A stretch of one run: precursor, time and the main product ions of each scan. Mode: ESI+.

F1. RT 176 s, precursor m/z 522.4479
strong (>30%): 469.4070 487.4174 505.4109 522.4511
medium (5-30%): 184.0713 225.1672 487.3959 505.2503 505.4311
weak (<5%): 147.1158 265.2229

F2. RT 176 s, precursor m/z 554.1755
strong (>30%): 355.0706 371.1006
medium (5-30%): 207.0324 223.0619 266.9993 281.0514 297.0812 519.1350 537.1545 554.1775
weak (<5%): 341.0162 429.0814 537.1368

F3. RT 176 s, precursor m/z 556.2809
strong (>30%): 355.0706 357.0685 371.1006 373.0995
medium (5-30%): 223.0651 225.0600 266.9986 268.9968 282.0545 283.0464 356.0717 372.1008 539.1325 539.2506

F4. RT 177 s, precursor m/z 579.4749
strong (>30%): 561.4848 579.4785
medium (5-30%): 59.0642 534.2913
weak (<5%): 119.0837 236.1488 525.4702 534.3104 544.4818

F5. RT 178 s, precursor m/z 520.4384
strong (>30%): 503.3051 503.4069 520.4382
medium (5-30%): 145.0984 184.0715 184.0887 223.1701 249.1853 279.2356 502.3430
weak (<5%): 137.1328 373.2567

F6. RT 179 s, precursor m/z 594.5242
strong (>30%): 559.4712 577.4838
medium (5-30%): 279.2293 391.3585 405.3739 523.4401 523.4649 541.4631
weak (<5%): 277.2138 435.3425 447.3477 449.3650 463.3749 493.3523

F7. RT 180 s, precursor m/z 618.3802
strong (>30%): 618.3724
medium (5-30%): 88.1142 161.1299 531.2718 559.1752
weak (<5%): 338.2296 397.2132 435.1746 545.2931 558.1891 573.3157 573.3427

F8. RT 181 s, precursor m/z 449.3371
strong (>30%): 388.9836
medium (5-30%): 59.0602 59.0673

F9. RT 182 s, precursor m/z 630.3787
strong (>30%): 531.2733 630.3714
medium (5-30%): 100.1152 119.0841 397.2050

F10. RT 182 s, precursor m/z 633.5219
strong (>30%): 59.0620 353.1976
medium (5-30%): 59.0686 88.1076 103.0823

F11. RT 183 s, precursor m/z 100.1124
strong (>30%): 55.0592 83.0874 100.1140
medium (5-30%): 53.0429 58.0704
weak (<5%): 59.0633

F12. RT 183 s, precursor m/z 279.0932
strong (>30%): 98.9753 149.0229 158.9959 201.0435 279.0934
medium (5-30%): 159.0342 173.0539 201.0553 219.0473 219.0683
weak (<5%): 128.0580 177.0368

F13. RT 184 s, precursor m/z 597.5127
strong (>30%): 219.1740
weak (<5%): 203.1420 281.2447 301.2099 319.2127 524.3001 562.4866 579.4617 579.4949 579.5130 580.3749 580.4847 580.5123 597.5101

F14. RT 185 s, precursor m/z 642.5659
strong (>30%): 642.5619
medium (5-30%): 263.2390 281.2408 317.2687 361.2269 419.3506 607.5012
weak (<5%): 169.1227 173.1235 245.2229 245.2309 299.2626 579.4786 625.4640

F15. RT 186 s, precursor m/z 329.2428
strong (>30%): 329.2433
medium (5-30%): 98.9850 174.9942 252.9942
weak (<5%): 176.9834 176.9959 251.0102

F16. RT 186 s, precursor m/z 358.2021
strong (>30%): 341.0938
medium (5-30%): 167.0861 229.0398 358.2047

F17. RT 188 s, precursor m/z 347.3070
strong (>30%): 98.9872 255.2652 329.2936 347.3100
medium (5-30%): 116.0765 177.9902 269.9602 329.9988 330.0168 330.1975

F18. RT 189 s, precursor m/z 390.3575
strong (>30%): 330.2466 349.0580 390.3543

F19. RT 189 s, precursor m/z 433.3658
strong (>30%): 416.2093 433.3682
medium (5-30%): 120.0875 367.2766 373.2690 373.2895
weak (<5%): 136.0836 167.0339 351.2955

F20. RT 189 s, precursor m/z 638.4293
strong (>30%): 59.0643 582.2492 621.3008 638.4239
medium (5-30%): 469.1312 526.1815 581.2507 593.3691 621.3387

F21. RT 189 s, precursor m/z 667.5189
strong (>30%): 667.5171
medium (5-30%): 309.2085 323.2259 607.4963
weak (<5%): 327.2166 341.2304 383.2516 401.2698 415.2784 607.4517 649.4850

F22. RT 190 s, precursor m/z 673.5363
strong (>30%): 329.2418 673.5349
medium (5-30%): 367.2834
weak (<5%): 389.2534 389.2735 613.4897

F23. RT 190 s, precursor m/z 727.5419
strong (>30%): 667.5150
medium (5-30%): 309.2101 323.2255 383.2484 443.2687 607.4946
weak (<5%): 727.5483

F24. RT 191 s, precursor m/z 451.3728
strong (>30%): 451.3759
medium (5-30%): 369.2849 389.2532 389.2822
weak (<5%): 391.2185

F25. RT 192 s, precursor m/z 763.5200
strong (>30%): 727.5420 763.5146
medium (5-30%): 309.2111 309.2403 383.2416 383.2573 401.2622 419.2281 580.4254 629.4484 635.4891 635.5126 653.5034 703.4765

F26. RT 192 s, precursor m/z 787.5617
strong (>30%): 309.2106 443.2709 727.5427
medium (5-30%): 184.0642 383.2656 401.2416 503.1820 635.4882 667.5248 727.4557
weak (<5%): 383.2338 443.3575 727.4881

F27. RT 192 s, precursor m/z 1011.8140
strong (>30%): 667.5184 1011.8124
medium (5-30%): 309.2077 727.5317
weak (<5%): 653.5266 727.5113 951.6826

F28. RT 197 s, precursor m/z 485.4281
strong (>30%): 100.1128 324.2315 485.4284
medium (5-30%): 83.0885 89.1233 172.9678 251.2116 323.2300 365.2190 365.2430 365.2651 367.2886 425.2526 425.3094

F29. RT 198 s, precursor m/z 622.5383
strong (>30%): 622.5343
medium (5-30%): 559.4716 577.4891
weak (<5%): 279.2316 419.3789 477.3967 523.4620 562.2316 562.3867 577.4631 587.4228 587.4938 605.3823 605.4358

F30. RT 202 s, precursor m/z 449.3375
strong (>30%): 59.0630 449.3363
weak (<5%): 197.0149 260.9723

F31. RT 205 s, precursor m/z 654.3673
strong (>30%): 637.3076
medium (5-30%): 581.2419
weak (<5%): 393.0822 525.1769

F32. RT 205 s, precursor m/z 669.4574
strong (>30%): 219.1751 587.2366 609.3247 625.2145 652.3726 669.4492
medium (5-30%): 135.0911

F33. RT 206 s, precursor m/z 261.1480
strong (>30%): 98.9775 139.9988 159.0004 159.0271 160.0352 201.0654 220.0912
medium (5-30%): 99.9796 159.0405

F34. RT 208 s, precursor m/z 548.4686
strong (>30%): 119.0863 531.2727
medium (5-30%): 133.0655 251.2015 279.2369 397.1959 531.4284 531.4577
weak (<5%): 235.1418 263.1232 279.1169

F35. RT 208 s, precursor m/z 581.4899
strong (>30%): 581.4876
medium (5-30%): 59.0645 425.3155 545.4865 563.5280
weak (<5%): 199.1493 521.2873 536.3417 563.4844

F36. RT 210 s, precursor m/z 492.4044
strong (>30%): 102.1295 307.1148 363.1703 411.0941 419.2339 475.2975 492.4054
medium (5-30%): 251.0402 251.0509 369.0161 399.0572 475.2584
weak (<5%): 251.0575 475.1707

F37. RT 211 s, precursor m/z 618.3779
strong (>30%): 618.3773
medium (5-30%): 88.1167

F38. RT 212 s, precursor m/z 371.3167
strong (>30%): 59.0628 371.3207
medium (5-30%): 129.0526 147.0596 267.0013
weak (<5%): 227.1398

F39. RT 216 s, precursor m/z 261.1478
strong (>30%): 98.9773 140.0030 159.0004 159.0345
medium (5-30%): 99.9778 141.0039 141.0214 159.9991 160.0328 178.0959 201.0580 201.1361 219.0507 220.0629

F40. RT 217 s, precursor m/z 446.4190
strong (>30%): 428.3673
medium (5-30%): 109.1020 165.0939 217.1242 281.0487 365.3125 365.3455 383.3384 383.3564 401.3486 401.3718 411.3489 429.2381 429.2577

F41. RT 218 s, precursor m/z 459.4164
strong (>30%): 59.0642 69.0486 69.0574 339.2511 378.3341
medium (5-30%): 69.0448 442.3461

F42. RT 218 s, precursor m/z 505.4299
strong (>30%): 59.0636 505.4323
medium (5-30%): 115.0858 133.0826 149.0154 381.3020 393.0966 429.3659 429.3857 445.2793 447.3799 487.4109 503.6972
weak (<5%): 470.3557

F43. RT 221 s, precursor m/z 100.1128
strong (>30%): 55.0573 83.0875 100.1151
medium (5-30%): 55.0658 59.0641
weak (<5%): 53.0397 58.0701 59.0730

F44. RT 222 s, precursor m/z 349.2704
strong (>30%): 331.9456 349.2696
medium (5-30%): 114.0643 296.9123 314.9191

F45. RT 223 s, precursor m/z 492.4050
strong (>30%): 102.1299 307.1084 363.1735 419.2474 475.2838 475.3022
medium (5-30%): 251.0514 369.0252 383.0541 397.0718 411.0939
weak (<5%): 419.2241 429.0832

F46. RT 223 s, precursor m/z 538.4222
strong (>30%): 538.4181
medium (5-30%): 184.0719 223.0606 283.0490 521.1136
weak (<5%): 104.1070 281.0584

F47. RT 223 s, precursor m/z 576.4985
strong (>30%): 279.2318 559.4672 576.4932
medium (5-30%): 305.2440 397.1844 414.2808 541.4642 558.4705 559.4916
weak (<5%): 95.0881 145.1051 199.1501 278.2250 291.2323

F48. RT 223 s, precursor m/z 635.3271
strong (>30%): 579.2613 635.3265
medium (5-30%): 271.2061 523.2035 523.2293
weak (<5%): 467.1350

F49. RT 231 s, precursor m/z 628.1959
strong (>30%): 355.0699 371.1013 628.1950
medium (5-30%): 207.0309 223.0633 266.9997 281.0513 297.0833 341.0198 429.0898 445.1205 593.1521
weak (<5%): 241.0725 611.1660

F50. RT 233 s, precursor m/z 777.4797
strong (>30%): 219.1736 648.3315
medium (5-30%): 179.1068 217.1591 468.2151 524.2628 524.2781 592.2533 648.2984 686.3876 704.3915 717.3787 742.4550 760.4772

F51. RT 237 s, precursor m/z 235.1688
strong (>30%): 235.1707
medium (5-30%): 57.0776 77.0380 107.0862 179.1115 218.1116
weak (<5%): 98.9777 107.0497

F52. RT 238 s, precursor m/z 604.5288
strong (>30%): 604.5313
medium (5-30%): 214.1561 324.2199 413.2612
weak (<5%): 268.1327 413.2755

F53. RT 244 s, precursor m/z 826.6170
strong (>30%): 391.2853 436.3422
medium (5-30%): 149.0226 184.0734 808.5771
weak (<5%): 279.1597 414.2622 766.4396

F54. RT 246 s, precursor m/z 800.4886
strong (>30%): 800.4943
medium (5-30%): 184.0698 782.5544 782.5832
weak (<5%): 59.0635 59.0669 391.2876 740.3588 797.9014

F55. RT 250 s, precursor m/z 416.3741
strong (>30%): 88.1140 416.3785
medium (5-30%): 399.2484

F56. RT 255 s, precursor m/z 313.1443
strong (>30%): 91.0578 149.0231 313.1455
medium (5-30%): 205.0868 239.0766 252.9296

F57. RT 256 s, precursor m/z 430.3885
strong (>30%): 430.3884
medium (5-30%): 174.1469 297.2778
weak (<5%): 88.1129 102.1301 138.1267 156.1373 177.1698 192.1613 412.1837

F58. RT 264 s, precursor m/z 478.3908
strong (>30%): 88.1149 281.0544 478.3890
medium (5-30%): 221.0813 355.0710 371.0943 371.1124
weak (<5%): 88.0749 223.0668 355.0474 355.0633

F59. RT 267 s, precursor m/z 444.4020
strong (>30%): 199.0778 311.2984 399.2499
medium (5-30%): 74.0985 97.1010 299.1583 303.2674 349.3401 427.3265 427.3630
weak (<5%): 102.1282

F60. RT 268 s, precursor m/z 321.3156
strong (>30%): 217.0266 219.1254 238.1546 279.2184 321.3116
medium (5-30%): 156.9653 200.9715 237.1440 304.1669
weak (<5%): 55.0181

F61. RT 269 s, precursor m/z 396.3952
strong (>30%): 59.0629 396.3928
medium (5-30%): 295.1408 338.2179

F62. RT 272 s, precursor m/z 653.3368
strong (>30%): 653.3371
medium (5-30%): 323.1685 391.1139 447.1570 447.1780
weak (<5%): 262.9886 383.2015 447.1463

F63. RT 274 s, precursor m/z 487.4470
strong (>30%): 59.0639 88.1135 97.0779
medium (5-30%): 69.0466 469.3671 487.4534

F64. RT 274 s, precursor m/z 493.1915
strong (>30%): 223.0490 493.1941
medium (5-30%): 362.9538 476.3122
weak (<5%): 147.1167 159.0848 271.2072 287.0204 433.1547

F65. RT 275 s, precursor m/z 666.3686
strong (>30%): 621.3129 666.3698
medium (5-30%): 509.1862
weak (<5%): 271.2102 279.1213 335.1809 433.1568 453.1204 565.2451 565.2672

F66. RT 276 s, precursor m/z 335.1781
strong (>30%): 243.1722 335.1746
medium (5-30%): 57.0735 129.0753

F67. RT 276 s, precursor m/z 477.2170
strong (>30%): 335.1767 361.0956 417.1621
medium (5-30%): 159.0800 193.0466 205.0460 215.1428 223.0522 271.2077 279.1111 305.0341
weak (<5%): 175.0286 343.0932 477.2157

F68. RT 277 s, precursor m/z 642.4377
strong (>30%): 625.3224
medium (5-30%): 511.1969 512.1905 513.1978 568.2568 569.2576
weak (<5%): 336.1774 338.1913 456.1210 457.1301 505.3555 625.4307

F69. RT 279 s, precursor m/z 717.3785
strong (>30%): 97.0779 184.0703

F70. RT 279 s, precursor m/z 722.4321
strong (>30%): 621.3106 722.4248
medium (5-30%): 102.1286 509.1868 565.2456
weak (<5%): 453.1255

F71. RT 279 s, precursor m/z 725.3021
strong (>30%): 643.2952
medium (5-30%): 684.2078
weak (<5%): 103.0850 643.2522 684.2491 725.3051

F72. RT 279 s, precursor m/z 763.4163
strong (>30%): 143.1547
medium (5-30%): 84.0859 143.1197 643.2522 643.2773 703.2788 703.3089
weak (<5%): 142.1308 622.3111

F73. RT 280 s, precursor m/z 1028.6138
strong (>30%): 621.3076
medium (5-30%): 565.2601 638.3333 1028.6227
weak (<5%): 509.1753

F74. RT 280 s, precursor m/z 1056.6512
strong (>30%): 621.3123 638.3331
medium (5-30%): 509.1958 565.2405 1056.6625
weak (<5%): 419.3142 453.1349 619.3115 666.3572 666.3848

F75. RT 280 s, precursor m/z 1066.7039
strong (>30%): 1049.6819 1066.7024
medium (5-30%): 165.0903 429.3725
weak (<5%): 205.1205 446.3863 621.3184 622.3182 638.3450

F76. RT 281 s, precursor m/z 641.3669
strong (>30%): 624.3200
medium (5-30%): 511.1901 512.1951 568.2556
weak (<5%): 455.1290 456.1337 510.1885 567.2527 623.3162

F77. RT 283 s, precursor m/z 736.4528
strong (>30%): 116.1440 736.4460
medium (5-30%): 621.3089 623.3077
weak (<5%): 115.0849 116.1005 116.1134 279.1163

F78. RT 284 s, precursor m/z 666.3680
strong (>30%): 621.3114 666.3691
medium (5-30%): 509.1860 565.2494
weak (<5%): 335.1776 433.1546 453.1229

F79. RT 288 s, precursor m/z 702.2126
strong (>30%): 355.0701 371.1014 429.0909 445.1205 702.2165
medium (5-30%): 223.0636 266.9995 281.0498 297.0812 341.0198 667.1802
weak (<5%): 184.0732 207.0290 644.2963

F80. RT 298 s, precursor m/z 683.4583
strong (>30%): 683.4642
medium (5-30%): 59.0635 545.2795 623.3150
weak (<5%): 59.0731 377.0952 500.4996 503.1190 622.3052 623.4130

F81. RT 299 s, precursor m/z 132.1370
strong (>30%): 86.0981 132.1374
medium (5-30%): 58.0652 114.1300 115.0951 115.1354
weak (<5%): 58.0881 73.0412 73.0923 74.0611 90.0919 100.1099 114.1038 115.0760

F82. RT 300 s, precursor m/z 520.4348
strong (>30%): 88.1128 184.0737 503.3032 503.3234 520.4403
medium (5-30%): 133.0903
weak (<5%): 177.1104 223.0620

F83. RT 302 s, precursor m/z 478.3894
strong (>30%): 88.1139 418.1736
medium (5-30%): 59.0636 281.0479 433.3384

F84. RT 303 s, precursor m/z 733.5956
strong (>30%): 184.0733 675.5426
medium (5-30%): 733.5947

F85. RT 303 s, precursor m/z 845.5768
strong (>30%): 845.5842
medium (5-30%): 184.0703 219.1782 413.2692 783.4979 785.4686
weak (<5%): 455.3075

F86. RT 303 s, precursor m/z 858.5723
strong (>30%): 800.5753 858.5721
medium (5-30%): 796.4963
weak (<5%): 59.0639 184.0679 675.5317 697.5215 773.5210 798.4586 798.4930 800.6096 840.5927

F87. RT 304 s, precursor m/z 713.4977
strong (>30%): 713.4985
medium (5-30%): 654.4288
weak (<5%): 162.9578 184.0628 184.0743 444.2142 444.2327 503.3003 530.4365 654.3855 654.4649

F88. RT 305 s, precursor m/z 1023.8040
strong (>30%): 519.5010 675.5502 697.5270 843.6016 1005.6326 1005.6724
medium (5-30%): 184.0706 501.4687 518.5098 536.5159 638.4642 681.5716 698.5296 1023.8062

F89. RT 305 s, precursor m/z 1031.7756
strong (>30%): 638.4360 1031.7606 1031.7871
medium (5-30%): 429.3771 694.4993 699.5148 720.4141
weak (<5%): 198.0924

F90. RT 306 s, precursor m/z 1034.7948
strong (>30%): 697.5145 1034.7926
medium (5-30%): 413.2638 414.2755 638.4338 638.4610 643.2756 644.2998 698.5333
weak (<5%): 738.5244 820.5556

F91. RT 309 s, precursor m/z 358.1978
strong (>30%): 341.0939
medium (5-30%): 165.0643 256.9601 358.2026
weak (<5%): 229.0375 247.0494

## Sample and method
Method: positive ion mode
Run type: pooled QC
Title: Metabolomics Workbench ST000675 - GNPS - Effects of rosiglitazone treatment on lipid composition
